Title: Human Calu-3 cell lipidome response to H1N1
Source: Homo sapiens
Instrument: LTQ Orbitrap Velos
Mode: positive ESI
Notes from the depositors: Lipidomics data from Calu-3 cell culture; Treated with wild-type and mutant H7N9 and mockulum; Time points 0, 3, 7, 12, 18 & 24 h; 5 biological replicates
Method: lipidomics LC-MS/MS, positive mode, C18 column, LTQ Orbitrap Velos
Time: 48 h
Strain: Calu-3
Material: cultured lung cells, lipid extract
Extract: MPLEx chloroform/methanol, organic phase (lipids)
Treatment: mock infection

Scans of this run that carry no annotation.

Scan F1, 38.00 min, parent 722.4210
184.039	50
298.986	28
325.238	14
427.084	35
441.226	44
517.810	34
555.006	65
569.443	54
592.908	55
603.318	32
624.513	80
626.286	30
677.386	34
697.127	56
703.554	22
705.980	100

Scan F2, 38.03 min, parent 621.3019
147.115	3
159.078	4
193.038	3
213.161	4
215.140	10
223.049	15
243.171	4
244.994	2
271.202	20
279.111	19
335.173	12
377.086	4
397.055	3
433.148	27
453.117	17
509.178	37
565.239	5
621.302	100

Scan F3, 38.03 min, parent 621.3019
215.114	4
241.179	7
271.214	12
279.133	5
335.190	17
433.202	10
453.158	4
509.222	37
565.272	100

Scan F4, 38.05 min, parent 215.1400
158.024	12
159.137	100
187.207	59
197.102	49

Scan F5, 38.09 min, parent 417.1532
91.053	1
117.009	2
147.019	4
147.115	11
159.018	1
159.078	1
161.130	1
165.029	4
189.161	2
210.989	2
215.081	1
215.140	3
223.049	3
228.999	16
279.111	4
305.030	5
361.092	10
417.154	100

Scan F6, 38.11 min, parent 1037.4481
415.502	79
455.363	40
659.274	20
665.290	21
741.753	43
816.780	53
917.597	28
951.190	14
973.600	26
980.607	100
981.568	58
994.551	33
1003.909	7

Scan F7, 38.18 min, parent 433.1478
91.053	1
98.983	5
133.100	1
147.115	11
151.014	1
159.078	1
161.130	1
163.013	2
189.161	2
210.947	1
215.140	3
223.049	4
226.984	1
244.994	21
279.111	3
321.025	9
377.087	14
433.148	100

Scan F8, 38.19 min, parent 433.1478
159.118	3
162.889	2
215.010	9
222.960	4
244.973	8
279.162	18
321.064	34
377.083	100

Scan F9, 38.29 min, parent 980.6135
355.249	26
482.002	55
565.240	52
623.357	39
687.197	35
762.355	100
793.748	52
818.372	34
883.106	45
884.201	42
893.484	51
894.365	45
941.438	52
944.069	69
949.262	43
951.466	51
962.846	16
976.242	57

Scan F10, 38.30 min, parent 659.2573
163.135	5
263.318	6
265.277	50
303.274	11
321.340	100
341.352	8
353.309	7
377.389	56
385.202	6
397.346	5
403.233	7
460.306	9
585.582	23
603.151	39
623.873	7
641.454	31
642.624	15
644.307	6

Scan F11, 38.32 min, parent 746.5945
184.072	58
386.127	29
462.335	14
463.375	100
527.273	16
540.292	37
573.594	22
605.952	22
608.318	20
623.658	23
645.451	15
649.766	14
679.444	29
690.570	66
720.205	36
728.479	85
737.814	22
740.970	33

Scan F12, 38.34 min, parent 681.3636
324.190	9
338.691	10
362.185	10
442.338	23
472.933	13
538.620	13
562.461	10
584.293	11
597.370	10
604.295	16
621.405	100
622.359	28
624.352	15
625.327	11
626.872	15
629.785	33
663.577	15
665.342	9

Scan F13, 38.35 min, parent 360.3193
147.017	11
164.944	8
210.949	7
223.000	12
225.187	2
241.066	3
287.105	3
305.067	100
331.042	8

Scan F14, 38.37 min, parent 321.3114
93.069	9
95.084	49
97.064	11
97.100	47
107.084	11
109.100	36
111.079	13
111.115	24
121.100	21
123.115	22
125.094	9
135.115	22
137.131	10
149.130	15
163.146	9
223.049	10
303.301	28
321.311	100

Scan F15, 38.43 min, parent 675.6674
233.751	32
237.195	67
335.146	58
345.277	75
357.722	22
428.125	100
439.238	56
527.295	58
619.276	30
657.308	67

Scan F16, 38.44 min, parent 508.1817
237.014	24
354.364	2
453.216	18
459.128	100
490.462	12

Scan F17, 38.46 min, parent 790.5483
184.155	8
461.263	6
470.111	4
507.385	4
572.333	12
591.672	5
595.633	6
605.542	53
628.567	6
662.370	6
717.279	4
730.342	4
731.520	20
734.445	10
747.813	8
758.941	5
772.537	11
790.545	100

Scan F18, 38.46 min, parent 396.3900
141.068	4
143.084	5
147.018	6
159.078	16
175.013	7
183.019	3
187.028	2
195.055	4
205.039	7
211.049	3
223.049	100
239.044	5
241.059	35
303.014	3

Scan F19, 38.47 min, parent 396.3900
159.073	2
164.897	3
191.160	3
223.052	100
241.019	2
269.269	3
294.242	3
295.260	5
298.064	3
316.101	3
323.292	2
327.233	6
332.930	2
336.099	5
358.051	3
378.235	6
379.156	3

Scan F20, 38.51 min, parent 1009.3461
317.051	4
335.061	2
465.042	6
479.074	10
480.078	10
481.072	83
499.083	9
645.094	3
733.197	3
896.223	7
897.220	100

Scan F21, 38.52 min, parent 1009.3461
896.356	4
897.253	24
952.334	17
953.304	100

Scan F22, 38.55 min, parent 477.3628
197.157	19
345.295	11
385.308	23
388.367	28
392.071	26
400.205	12
402.369	13
403.875	12
405.440	33
417.221	20
420.232	11
436.773	41
442.488	17
449.454	32
459.397	100
460.369	53
461.923	21
466.139	12

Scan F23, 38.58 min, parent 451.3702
91.053	1
113.919	5
131.929	3
133.100	1
147.115	8
161.131	1
189.160	1
215.139	1
223.049	2
262.960	6
279.110	1
331.128	1
338.991	1
348.868	1
360.318	2
395.053	3
451.369	100

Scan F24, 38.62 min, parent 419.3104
71.089	5
85.108	10
127.055	54
141.103	4
148.991	2
261.136	4
275.057	100
293.122	28

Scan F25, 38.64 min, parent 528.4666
368.351	9
382.845	9
409.409	9
410.864	17
427.202	20
432.082	9
443.039	16
443.958	9
452.452	9
464.663	12
468.268	20
469.370	25
470.396	41
485.060	19
497.298	13
510.310	69
511.298	100
520.068	65

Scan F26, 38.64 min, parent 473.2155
117.008	12
147.018	14
147.115	4
165.029	10
228.999	4
271.242	10
272.197	3
272.245	9
273.251	3
301.221	3
309.744	3
329.237	4
361.091	11
361.185	29
374.832	3
417.153	55
417.214	36
473.215	100

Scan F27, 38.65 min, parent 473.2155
270.098	3
272.267	8
325.219	2
361.069	5
413.364	3
417.221	100
417.981	6
429.222	3
455.302	12
456.074	4

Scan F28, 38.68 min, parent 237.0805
116.967	100
134.977	11
152.987	3
195.034	69
223.061	5

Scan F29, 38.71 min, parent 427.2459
111.064	4
129.013	14
141.106	3
164.964	2
178.917	20
195.001	2
247.002	35
261.000	40
263.073	4
269.114	100
269.742	3
279.061	2
287.154	24
329.078	44
367.170	2
409.132	6
410.352	4

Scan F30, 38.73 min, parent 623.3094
147.115	2
184.070	1
215.139	1
216.143	1
244.994	2
271.202	1
272.205	2
273.208	2
280.115	1
378.089	2
379.093	1
433.148	3
434.151	11
435.154	12
510.179	1
511.185	2
567.247	1
623.309	100

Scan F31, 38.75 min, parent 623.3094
272.149	11
273.212	7
280.178	5
335.272	5
336.256	11
337.207	6
377.244	4
379.166	3
433.080	10
434.202	23
435.143	31
454.143	5
510.209	16
511.238	32
565.171	4
566.355	26
567.216	100
606.395	4

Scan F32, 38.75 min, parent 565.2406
104.106	17
159.078	14
193.039	9
213.160	10
215.140	45
223.048	84
241.059	10
243.171	10
271.202	55
279.111	73
297.121	12
335.172	26
377.087	14
397.055	13
424.380	16
453.117	69
509.178	100
565.239	45

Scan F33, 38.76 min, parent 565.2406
215.151	4
241.154	3
271.203	7
279.124	6
335.192	17
370.992	3
423.398	5
424.476	9
453.205	5
509.182	100
546.468	13
547.432	29
548.281	4

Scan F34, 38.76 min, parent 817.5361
120.965	20
163.110	18
184.071	81
185.074	9
219.171	100
283.016	5
337.268	12
339.284	14
359.251	11
361.268	11
381.235	12
383.253	9
457.225	6
459.243	6
479.206	9
481.228	11
606.388	5
654.802	5

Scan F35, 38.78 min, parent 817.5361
184.122	5
337.277	4
457.301	12
459.352	11
479.154	24
481.255	24
576.349	56
632.420	100
634.263	5
687.839	4
688.456	22
697.104	5
731.397	4
757.666	11
758.721	10
799.617	27
800.732	6
817.532	34

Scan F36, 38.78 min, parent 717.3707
120.965	5
124.999	2
133.084	2
161.094	3
163.110	13
177.089	6
179.104	5
184.071	64
185.074	4
217.156	24
219.171	100
220.094	2
285.239	5
313.271	7
482.186	5

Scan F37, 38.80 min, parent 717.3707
183.986	40
217.102	55
219.130	42
405.236	48
433.154	34
482.181	100
504.419	11
522.404	14
576.733	12
588.334	13
632.600	14
644.364	56
657.361	25
659.525	27
661.243	24
699.008	41
699.718	34
700.475	36

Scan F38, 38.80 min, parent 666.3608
147.115	5
184.071	8
199.167	3
213.160	3
215.139	8
223.048	24
244.994	3
271.201	13
279.110	23
295.105	3
335.173	7
377.086	6
397.054	5
433.148	30
453.116	25
509.177	51
565.236	4
621.301	100

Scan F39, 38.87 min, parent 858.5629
184.094	97
508.446	14
575.854	16
597.582	16
673.752	70
691.563	17
770.561	16
771.649	100
772.438	18
773.646	16
799.542	21
801.255	16
802.445	33
812.772	20
815.935	15
822.307	16
836.427	17
840.680	51

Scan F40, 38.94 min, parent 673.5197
184.018	100
369.844	5
468.295	3
490.556	6
501.424	2
541.375	3
575.507	8
603.245	2
613.471	7
614.480	44
617.131	13
618.199	3
629.258	3
637.530	3
645.078	6
655.600	22
656.636	10
664.445	4

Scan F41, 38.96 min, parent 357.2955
109.100	3
115.037	79
167.886	3
184.004	3
199.975	3
227.922	18
228.752	3
228.905	3
267.964	30
285.004	4
287.003	9
290.177	3
296.288	4
298.844	4
316.854	100
317.857	4
326.849	23
339.228	4

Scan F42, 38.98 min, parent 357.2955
113.074	7
115.041	28
132.982	16
209.104	3
225.110	3
227.167	23
231.063	3
243.298	5
245.100	100
265.254	4
268.969	4
273.241	4
283.291	3
311.355	5
315.185	3
339.342	30
340.249	3
348.748	4

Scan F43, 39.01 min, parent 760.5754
184.016	100
504.335	6
505.178	3
522.343	64
575.601	7
619.681	3
742.579	10
743.538	2

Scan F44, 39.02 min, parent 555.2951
387.109	14
443.171	100
499.233	46

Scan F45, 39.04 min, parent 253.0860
95.084	7
108.925	46
109.100	8
116.966	37
123.115	7
126.935	14
132.961	18
150.954	18
168.982	100
193.000	17
195.033	38
196.166	6
211.027	15
217.191	6
229.921	42
235.165	6
235.202	7
239.916	9

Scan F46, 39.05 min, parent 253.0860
137.128	5
147.057	3
155.057	3
169.046	5
174.996	6
177.081	13
179.111	6
192.972	54
193.933	8
194.981	89
197.231	9
207.172	15
210.978	86
211.908	3
217.236	20
225.153	5
235.124	100
236.187	8

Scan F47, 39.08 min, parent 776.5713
184.003	100
184.916	6
186.146	3
449.438	4
540.338	4
548.725	3
573.413	3
591.589	19
635.538	9
702.723	3
703.544	5
717.529	9
732.141	3
733.541	22
734.962	3
754.389	5
758.653	60
759.755	6

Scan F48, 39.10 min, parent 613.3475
248.101	14
355.116	21
356.117	65
357.061	68
358.128	100
433.274	16
489.474	53
509.532	23
520.363	14
528.960	25
553.469	24
569.195	16
570.469	80
571.344	15
578.362	17
590.721	31
595.354	53
596.074	20

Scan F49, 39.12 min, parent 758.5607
183.983	100
281.059	21
341.063	6
355.150	3
364.260	16
377.422	3
395.252	20
429.106	11
503.197	20
504.155	10
522.318	4
617.467	26
673.469	12
698.561	3
699.565	17
740.649	41
741.611	4
758.554	15

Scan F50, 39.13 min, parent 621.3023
147.115	3
159.078	4
193.038	3
213.161	3
215.140	12
223.049	15
243.171	4
244.994	2
271.202	21
279.111	21
335.172	13
377.086	4
397.055	3
433.148	27
453.116	17
509.178	38
565.240	5
621.301	100

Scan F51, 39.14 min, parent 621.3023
215.101	3
241.153	7
271.164	13
279.078	4
335.168	17
433.181	9
453.200	3
509.202	36
565.272	100

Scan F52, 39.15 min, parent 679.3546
184.093	43
265.168	7
359.206	7
371.096	6
384.251	5
413.225	5
506.373	6
546.485	9
559.351	9
567.947	9
581.600	6
594.309	6
620.284	5
623.176	8
660.437	15
661.426	100
662.494	41
669.762	6

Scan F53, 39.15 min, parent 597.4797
91.053	21
93.069	18
95.085	31
97.100	10
105.069	20
107.084	18
109.100	19
117.068	10
119.084	29
121.100	31
131.084	10
133.100	22
135.115	29
149.131	10
203.177	18
237.217	10
311.254	100
597.481	34

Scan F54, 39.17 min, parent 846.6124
184.071	100
185.074	5
202.762	4
260.758	5
357.944	4
361.867	5
409.693	4
431.096	4
463.818	4
470.855	4
604.366	6
647.713	4
661.609	5
663.488	18
701.050	4
720.334	4
743.280	5
759.533	5

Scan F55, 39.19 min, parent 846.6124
483.263	9
484.271	5
562.553	8
563.978	6
628.439	9
636.846	9
659.969	8
661.768	100
759.645	9
762.733	5
785.087	7
787.569	46
788.514	6
790.590	9
804.050	7
818.663	5
828.599	83
829.510	7

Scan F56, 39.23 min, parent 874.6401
417.406	3
492.364	3
590.175	6
592.143	3
593.477	4
687.673	7
688.674	6
689.707	100
722.092	3
729.047	4
787.429	27
789.538	12
814.454	7
816.659	13
830.684	3
838.495	3
856.632	24
857.513	6

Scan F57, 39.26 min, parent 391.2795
113.137	23
148.985	83
166.947	18
251.072	2
261.140	17
279.093	100
331.266	3
347.140	2
373.344	17

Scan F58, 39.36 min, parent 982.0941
281.114	6
501.080	13
576.537	6
601.071	9
639.407	4
732.735	4
740.632	4
863.934	6
865.555	10
883.490	6
884.632	4
894.631	4
895.589	12
896.511	12
897.529	5
945.555	11
963.837	17
965.095	100

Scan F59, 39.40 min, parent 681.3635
184.039	15
509.326	12
516.848	11
557.579	16
575.575	16
581.596	17
583.420	19
586.007	17
596.074	26
607.478	16
621.494	63
622.432	17
627.107	21
638.356	11
662.807	29
663.457	100
664.528	31
672.768	16

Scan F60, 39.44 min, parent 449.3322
211.245	6
233.057	5
354.774	5
365.027	9
367.090	5
371.303	11
389.355	10
391.229	8
393.072	100
405.012	15
406.430	8
419.327	5
421.254	6
422.722	8
428.123	5
431.271	72
432.245	14
440.699	7
